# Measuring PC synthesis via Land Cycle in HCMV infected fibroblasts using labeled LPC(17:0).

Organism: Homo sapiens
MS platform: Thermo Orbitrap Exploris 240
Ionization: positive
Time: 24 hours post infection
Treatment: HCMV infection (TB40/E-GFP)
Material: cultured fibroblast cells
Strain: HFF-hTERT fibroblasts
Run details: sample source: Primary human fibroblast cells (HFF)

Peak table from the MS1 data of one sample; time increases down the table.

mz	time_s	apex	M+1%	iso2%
436.3785	342	7.4e4	-	-
670.5981	342	5.7e4	-	-
298.3105	342	1.4e5	-	-
722.5326	343	1.9e5	56	-
702.2136	343	9.2e4	55	-
772.6145	343	9.2e4	64	-
749.5804	343	5.7e4	-	-
825.6775	344	3.9e5	55	16
1125.6895	344	1.4e5	72	-
1147.6709	344	8.8e4	85	-
321.2102	344	7.9e4	-	-
342.3367	345	1.0e5	-	-
327.2271	345	9.6e4	-	-
389.1976	345	7.6e4	-	-
457.1847	345	7.3e4	-	-
407.2771	345	6.9e4	-	-
525.1721	345	6.3e4	-	-
402.3216	346	4.4e5	26	-
353.3029	346	7.1e4	-	-
486.4157	346	6.2e4	-	-
441.3548	346	2.2e5	29	-
622.4443	346	1.5e5	44	-
502.4618	346	1.5e5	40	-
331.3207	346	1.4e5	-	-
494.3608	346	1.3e5	32	-
728.5884	346	9.9e4	57	-
419.3729	346	8.3e4	-	-
424.2177	346	6.8e4	-	-
385.2948	346	5.8e4	-	-
423.3234	347	7.0e5	31	-
883.7193	347	4.7e5	52	23
616.4628	347	1.3e5	50	-
794.5904	347	7.0e4	-	-
813.6006	347	6.9e4	57	-
440.3585	347	5.7e4	-	-
394.3464	347	1.3e5	-	-
400.4150	347	1.0e5	-	-
684.5618	348	8.4e4	66	-
336.3262	349	1.3e5	34	-
677.4596	349	9.0e4	-	-
240.2686	350	5.9e5	17	-
480.4411	350	1.5e5	33	-
674.5048	350	1.3e5	45	-
1173.6855	350	7.3e4	52	-
538.4232	350	6.2e4	-	-
417.2743	351	3.2e5	28	39
941.7611	351	2.3e5	82	15
325.3101	351	1.7e5	19	-
648.4603	351	1.6e5	30	-
412.3189	351	1.2e5	-	-
1151.7043	351	1.1e5	-	-
858.5851	351	6.4e4	-	-
496.4122	351	2.5e5	20	26
758.5332	351	1.2e5	-	-
640.5356	351	9.0e4	37	-
736.5488	351	8.8e4	50	-
471.3843	351	8.6e4	53	-
812.5426	351	5.9e4	61	-
441.3340	352	9.0e4	-	-
1139.7035	352	8.2e4	61	-
820.6050	352	7.4e4	-	-
397.3787	352	6.4e4	-	-
299.2733	352	6.1e4	-	-
486.4515	352	6.1e4	-	-
999.8028	352	1.1e5	66	-
495.3834	353	1.5e5	-	-
500.4058	353	1.1e5	54	-
1161.6867	353	6.6e4	-	-
1372.7935	354	1.4e5	-	-
288.9219	354	1.2e5	-	-
596.5093	354	7.6e4	-	-
703.4756	354	7.1e4	-	-
363.1569	354	6.1e4	-	-
1395.7787	354	5.9e4	-	-
366.7771	354	5.7e4	-	-
722.5331	354	6.3e5	41	14
807.5521	354	1.4e5	-	-
630.4491	354	1.0e5	-	-
537.9390	354	6.8e4	-	-
435.3218	355	7.3e5	29	-
429.2402	355	5.6e5	23	-
261.1485	355	3.8e5	17	-
443.2897	355	2.2e5	23	-
436.3418	355	1.9e5	-	-
720.5175	355	1.7e5	-	-
816.5750	355	1.5e5	-	-
422.3265	355	1.4e5	-	-
750.5993	355	1.3e5	-	-
788.5438	355	8.1e4	-	-
636.4599	355	7.0e4	-	-
209.0809	355	6.6e4	-	-
475.2366	355	6.3e4	-	-
1191.6964	356	4.7e5	77	28
750.5639	356	4.4e5	-	-
490.3891	356	2.6e5	37	-
833.5670	356	1.5e5	-	-
1213.6806	356	1.2e5	-	-
504.4621	356	1.1e5	-	-
543.2237	356	1.1e5	-	-
744.5168	356	1.1e5	-	-
819.5939	356	1.0e5	-	-
481.2537	356	8.8e4	-	-
789.5466	356	8.0e4	-	-
737.6249	356	7.5e4	-	-
462.1462	356	7.4e4	-	-
396.3321	356	6.9e4	-	-
734.5695	356	6.6e4	-	-
531.2714	356	6.0e4	-	-
783.5741	356	4.4e5	52	-
762.5642	356	4.1e5	42	-
438.3344	356	2.1e5	25	-
476.3945	356	1.8e5	34	-
778.6185	356	1.4e5	62	-
580.4340	356	1.4e5	-	-
552.4832	356	1.1e5	-	-
815.6031	356	1.1e5	-	-
560.4882	356	1.0e5	-	-
402.3571	356	1.0e5	-	-
680.5226	356	9.9e4	-	-
420.3684	356	8.1e4	-	-
808.5537	356	8.0e4	-	-
340.3212	356	6.3e4	-	-
259.1904	357	7.3e5	14	-
458.4204	357	6.0e5	23	-
430.3892	357	3.4e5	30	-
746.5334	357	3.0e5	-	-
266.2842	357	2.7e5	26	-
241.1798	357	1.7e5	-	-
444.4046	357	1.5e5	-	-
425.3239	357	1.4e5	-	-
423.3235	357	7.6e4	-	-
418.3682	357	6.6e4	-	-
237.0795	357	6.6e4	-	-
1356.7996	357	6.9e5	76	29
1378.7816	357	6.5e5	67	31
401.3415	357	4.4e5	29	-
1373.8271	357	4.2e5	88	31
388.3423	357	3.9e5	17	-
700.8854	357	3.5e5	63	-
414.4306	357	2.4e5	40	-
711.8762	357	1.8e5	86	-
757.5962	357	1.5e5	61	-
814.6030	357	1.2e5	-	-
688.1989	357	9.7e4	-	-
345.3364	358	4.0e5	28	-
411.2377	358	3.1e5	21	-
686.5201	358	2.2e5	36	-
383.3309	358	1.8e5	-	-
339.1803	358	1.3e5	-	-
564.4018	358	1.1e5	-	-
815.4839	358	7.1e4	-	-
764.5446	358	6.3e4	-	-
819.5602	358	6.0e4	-	-
399.3251	358	5.7e4	-	-
571.3968	359	7.1e5	36	-
770.6142	359	3.8e5	45	-
259.1692	359	2.8e5	-	-
717.4712	359	2.7e5	44	-
369.3516	359	2.7e5	32	-
566.4416	359	2.3e5	30	-
796.6104	359	1.9e5	62	-
395.2426	359	1.5e5	-	-
350.3419	359	1.5e5	-	-
712.5163	359	1.4e5	-	-
522.4282	359	1.2e5	-	-
776.2322	359	1.1e5	79	74
508.1884	359	1.1e5	-	-
650.5355	359	9.6e4	-	-
502.4615	359	8.9e4	-	-
260.1727	359	8.8e4	-	-
642.2109	359	6.8e4	-	-
419.2719	359	5.9e4	-	-
795.6665	359	1.8e5	57	-
647.5121	359	1.8e5	43	-
496.4125	359	1.1e5	-	-
1183.6849	359	8.1e4	-	-
579.3490	359	6.7e4	-	-
682.5616	359	6.3e4	-	-
1201.6984	360	2.4e5	65	37
1176.2012	360	1.9e5	-	-
1219.7107	360	1.4e5	75	-
1186.6921	360	1.1e5	126	-
1259.6557	360	1.0e5	-	-
1223.6818	360	9.8e4	74	-
1164.7108	360	8.8e4	128	-
760.6101	360	8.4e4	-	-
1198.1873	360	7.6e4	-	-
508.4571	360	7.1e4	-	-
1265.6699	360	6.6e4	-	-
474.3790	360	6.3e4	-	-
1197.6833	361	6.6e5	70	41
599.3459	361	3.1e5	62	-
1191.6658	361	3.0e5	61	-
607.3282	361	2.1e5	37	-
610.3364	361	1.8e5	43	-
596.3378	361	1.4e5	-	-
1170.7469	361	1.4e5	117	41
752.5136	361	7.8e4	-	-
840.5742	361	7.5e4	-	-
1019.7721	361	6.7e4	-	-
